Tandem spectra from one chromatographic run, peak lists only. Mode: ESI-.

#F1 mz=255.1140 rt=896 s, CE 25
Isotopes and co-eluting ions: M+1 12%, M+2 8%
202.0503 7
202.0788 100
202.1011 10
202.1074 4
212.1081 5
255.1143 8

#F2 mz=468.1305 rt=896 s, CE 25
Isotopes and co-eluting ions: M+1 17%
202.0788 100
202.1010 9
394.1305 4
421.2606 6

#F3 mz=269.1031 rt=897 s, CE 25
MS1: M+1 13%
181.1234 20
202.0788 100
202.1012 10
202.1073 5
225.1134 10
269.1035 6

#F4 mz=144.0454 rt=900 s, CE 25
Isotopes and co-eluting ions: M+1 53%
56.1763 3
59.7800 3
65.4151 3
66.4038 3
68.4960 4
134.4139 3
144.0453 100

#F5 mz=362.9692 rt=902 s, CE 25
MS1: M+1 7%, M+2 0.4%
118.9923 9
168.9893 31
202.0505 7
202.0788 100
202.1011 11
318.9800 25

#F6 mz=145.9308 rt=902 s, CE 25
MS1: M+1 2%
76.9981 45
83.0498 100
101.0605 51

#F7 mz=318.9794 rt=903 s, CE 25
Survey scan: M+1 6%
118.9923 39
168.9893 100
202.0788 88
202.1010 11
202.1075 5
318.9797 88

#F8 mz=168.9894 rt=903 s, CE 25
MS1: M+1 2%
53.8903 3
57.9408 3
71.8454 3
82.6111 3
87.7862 3
102.0544 3
166.2676 3
168.9893 100

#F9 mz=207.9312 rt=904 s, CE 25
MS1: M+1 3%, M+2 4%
101.9407 8
145.9304 6
202.0504 8
202.0788 100
202.1009 10
202.8890 4

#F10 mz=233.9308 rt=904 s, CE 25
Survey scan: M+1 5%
143.9353 5
202.0443 5
202.0504 8
202.0788 100
202.1011 11

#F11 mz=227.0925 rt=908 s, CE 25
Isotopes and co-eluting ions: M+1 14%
139.1126 13
202.0498 9
202.0788 100
202.1012 10

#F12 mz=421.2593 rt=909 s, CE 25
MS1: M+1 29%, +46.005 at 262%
202.0788 100
202.1011 12
202.1074 5
421.2599 43

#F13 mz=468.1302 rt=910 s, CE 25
202.0505 6
202.0788 100
202.1011 9
394.1298 11
421.2594 43
422.2629 23
440.1351 8

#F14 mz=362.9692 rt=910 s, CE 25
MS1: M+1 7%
118.9922 10
168.9893 30
202.0788 100
202.1011 11
202.1075 5
318.9800 33

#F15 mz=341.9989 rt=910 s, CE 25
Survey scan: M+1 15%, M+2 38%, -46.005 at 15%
202.0788 100
202.1012 10
202.1074 4
252.0043 10
295.9941 6

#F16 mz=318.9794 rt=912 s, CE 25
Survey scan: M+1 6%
118.9923 38
168.9893 100
202.0788 78
202.1010 8
318.9798 63

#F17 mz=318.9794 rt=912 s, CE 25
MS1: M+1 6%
118.9923 27
168.9893 68
202.0788 100
202.1009 10
202.1075 5
318.9797 55

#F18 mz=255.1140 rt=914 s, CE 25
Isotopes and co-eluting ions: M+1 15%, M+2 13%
202.0444 4
202.0788 100
202.1009 10
255.1143 11

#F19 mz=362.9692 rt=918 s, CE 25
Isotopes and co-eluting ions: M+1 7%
118.9923 11
168.9893 31
202.0788 100
202.1011 10
202.1080 4
318.9800 26

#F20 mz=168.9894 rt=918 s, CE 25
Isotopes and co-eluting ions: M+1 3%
86.9916 2
122.8930 2
160.9610 2
168.9893 100

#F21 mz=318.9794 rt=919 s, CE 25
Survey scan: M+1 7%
118.9923 43
168.9893 100
202.0788 78
202.1010 8
318.9798 66

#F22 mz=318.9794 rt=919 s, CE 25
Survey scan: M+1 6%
118.9924 26
168.9894 67
202.0498 9
202.0788 100
202.1011 9
318.9796 47

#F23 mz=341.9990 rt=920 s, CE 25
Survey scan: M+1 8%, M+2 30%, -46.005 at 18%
202.0502 9
202.0788 100
202.1010 10
252.0045 8
295.9941 5

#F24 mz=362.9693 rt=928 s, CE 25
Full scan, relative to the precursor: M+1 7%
118.9924 16
168.9893 43
202.0788 100
202.1011 13
202.1074 5
318.9798 59

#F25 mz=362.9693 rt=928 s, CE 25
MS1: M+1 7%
118.9923 9
168.9893 35
202.0788 100
202.1010 11
202.1075 6
202.8870 4
318.9798 36

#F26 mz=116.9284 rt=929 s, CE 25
73.0291 18
99.9255 57
116.9282 100

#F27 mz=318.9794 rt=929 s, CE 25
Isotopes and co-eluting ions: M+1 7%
118.9924 36
168.9893 100
202.0788 74
202.1009 8
202.1075 5
318.9797 69

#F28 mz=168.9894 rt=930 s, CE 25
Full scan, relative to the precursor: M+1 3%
64.9026 2
117.8622 2
137.9212 3
168.9893 100

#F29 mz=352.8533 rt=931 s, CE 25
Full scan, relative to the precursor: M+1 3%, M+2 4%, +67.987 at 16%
202.0504 7
202.0788 100
202.1010 9
202.1075 4
218.0431 7
234.0381 5
324.0336 4

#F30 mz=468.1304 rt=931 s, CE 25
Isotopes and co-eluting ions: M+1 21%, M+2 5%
202.0788 100
202.1012 10
202.1074 4
376.1201 4
394.1302 11
421.2599 9
422.2643 6
423.2758 5
440.1366 10

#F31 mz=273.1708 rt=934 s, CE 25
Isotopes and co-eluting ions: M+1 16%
202.0499 9
202.0788 100
202.1012 10
202.1136 4
237.1500 4
255.1603 6
273.1712 19

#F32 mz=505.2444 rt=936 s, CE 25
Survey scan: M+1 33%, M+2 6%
193.0354 14
202.0788 100
202.1010 9
202.1075 4

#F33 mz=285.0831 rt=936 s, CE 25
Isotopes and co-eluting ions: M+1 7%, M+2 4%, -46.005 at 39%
202.0788 100
202.1012 10
221.0670 5
239.0780 5

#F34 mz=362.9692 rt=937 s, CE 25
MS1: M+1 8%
118.9924 16
168.9893 52
202.0788 100
202.1009 11
202.1075 6
318.9797 39

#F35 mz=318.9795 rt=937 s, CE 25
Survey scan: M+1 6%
118.9923 44
168.9893 100
202.0435 5
202.0788 75
202.1010 9
202.1075 5
318.9797 80

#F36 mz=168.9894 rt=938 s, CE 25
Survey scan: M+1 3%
71.0192 2
73.0624 3
75.9778 3
81.0329 3
118.1443 3
150.9173 3
150.9336 3
150.9408 5
168.9893 100

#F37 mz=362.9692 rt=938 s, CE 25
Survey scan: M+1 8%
118.9923 14
168.9893 31
202.0788 100
202.1012 10
202.1079 5
318.9799 25

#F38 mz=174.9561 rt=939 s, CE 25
118.9660 40
146.9611 100
150.9383 16
164.0532 12

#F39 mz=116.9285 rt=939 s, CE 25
73.0291 18
99.0085 2
99.9255 48
116.9282 100

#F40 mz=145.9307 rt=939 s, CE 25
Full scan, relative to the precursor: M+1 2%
83.0498 82
100.9331 100
101.0604 70
113.1452 41

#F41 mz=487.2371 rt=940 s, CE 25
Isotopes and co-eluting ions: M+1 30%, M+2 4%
202.0505 7
202.0788 100
202.1012 10

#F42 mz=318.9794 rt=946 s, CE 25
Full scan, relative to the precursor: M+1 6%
118.9923 43
168.9893 100
202.0788 74
202.1008 8
318.9798 77

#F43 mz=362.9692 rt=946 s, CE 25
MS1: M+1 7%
118.9923 13
168.9893 29
202.0500 9
202.0788 100
202.1011 11
318.9800 31

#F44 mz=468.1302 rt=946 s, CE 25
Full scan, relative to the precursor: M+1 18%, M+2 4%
202.0788 100
202.1012 10
202.1074 5
376.1196 11
378.1355 5
394.1302 10
421.2604 10
422.1254 6
422.2639 5
440.1366 9

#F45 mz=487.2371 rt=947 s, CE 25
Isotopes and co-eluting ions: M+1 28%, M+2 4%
202.0788 100
202.1012 12
202.1074 5
487.2372 58

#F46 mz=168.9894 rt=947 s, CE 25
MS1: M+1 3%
79.0695 3
84.9739 2
132.1282 2
168.9893 100

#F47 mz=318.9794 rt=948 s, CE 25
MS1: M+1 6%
118.9924 36
168.9893 85
202.0788 100
202.1004 10
202.1076 5
202.1136 4
318.9798 58

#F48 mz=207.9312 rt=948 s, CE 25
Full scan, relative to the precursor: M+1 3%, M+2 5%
101.9407 7
145.9307 4
202.0788 100
202.1011 10

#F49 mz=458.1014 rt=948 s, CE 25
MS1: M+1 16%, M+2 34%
202.0505 8
202.0788 100
202.1011 10
202.1079 4
202.8872 4
412.0968 11

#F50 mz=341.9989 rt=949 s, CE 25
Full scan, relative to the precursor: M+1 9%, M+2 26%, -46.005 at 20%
202.0788 100
202.1010 10
202.8889 4
252.0044 11
295.9937 6

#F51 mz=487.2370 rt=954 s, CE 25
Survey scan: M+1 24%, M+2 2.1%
202.0444 4
202.0788 100
202.1012 10
487.2371 74

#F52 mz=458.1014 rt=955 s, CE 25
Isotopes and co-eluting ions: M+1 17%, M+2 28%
202.0442 5
202.0504 6
202.0788 100
202.1010 11
202.1075 4
326.9948 6
412.0966 20
413.0990 5

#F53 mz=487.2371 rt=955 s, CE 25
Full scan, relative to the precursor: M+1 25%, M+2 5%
202.0788 100
202.1010 9
202.1079 5
487.2385 25

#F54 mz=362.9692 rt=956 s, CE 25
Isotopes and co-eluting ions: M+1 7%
118.9923 16
168.9893 53
202.0788 100
202.1011 10
202.1074 6
202.8883 5
318.9797 77

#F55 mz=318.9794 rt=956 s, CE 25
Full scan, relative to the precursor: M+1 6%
118.9923 41
168.9893 100
202.0788 69
202.0960 9
202.1007 6
318.9798 80

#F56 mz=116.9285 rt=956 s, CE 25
73.0291 17
99.9255 49
116.9282 100

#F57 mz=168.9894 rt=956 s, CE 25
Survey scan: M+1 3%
52.3724 3
76.6351 3
78.0550 3
89.4446 3
99.6540 3
102.1683 3
168.9893 100

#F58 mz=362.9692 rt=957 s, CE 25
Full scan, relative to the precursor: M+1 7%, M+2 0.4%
118.9923 12
168.9893 41
202.0505 7
202.0788 100
202.1011 9
318.9799 34

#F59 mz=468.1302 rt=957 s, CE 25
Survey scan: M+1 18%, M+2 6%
202.0499 9
202.0788 100
202.1011 11
376.1196 10
378.1362 6
394.1307 16
421.2603 7
422.1257 6
423.2761 12
440.1361 9

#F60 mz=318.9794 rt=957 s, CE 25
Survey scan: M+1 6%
118.9923 40
168.9893 84
169.9928 4
202.0448 4
202.0788 100
202.1009 12
202.1074 5
318.9797 70

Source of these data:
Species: Homo sapiens
Instrument: Thermo Fisher Scientific Orbitrap Fusion
Study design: The study asks whether maternal vitamin D status relates to neuroactive metabolites in breast milk and in the stool of breastfed infants. Three mother-infant dyads with sufficient and three with deficient maternal serum vitamin D were compared by untargeted LC-MS/MS of milk and stool.
Clinical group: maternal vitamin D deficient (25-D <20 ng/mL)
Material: infant stool
Extract: methanol
Sample: chromatography: Reversed phase; Phenomenex Luna C18 (100 mm x 1 mm, 3-micron, 100 angstrom Pore); vitamin d status: Low
Title: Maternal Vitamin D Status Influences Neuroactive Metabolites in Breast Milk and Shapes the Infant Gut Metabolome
